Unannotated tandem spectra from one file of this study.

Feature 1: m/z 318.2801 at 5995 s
318.2801 100

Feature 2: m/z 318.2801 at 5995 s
133.1014 100
105.0699 58
149.1327 33
145.1013 32
151.1119 30
131.0856 26
107.0856 25
117.0700 22
119.0856 21
147.1170 20
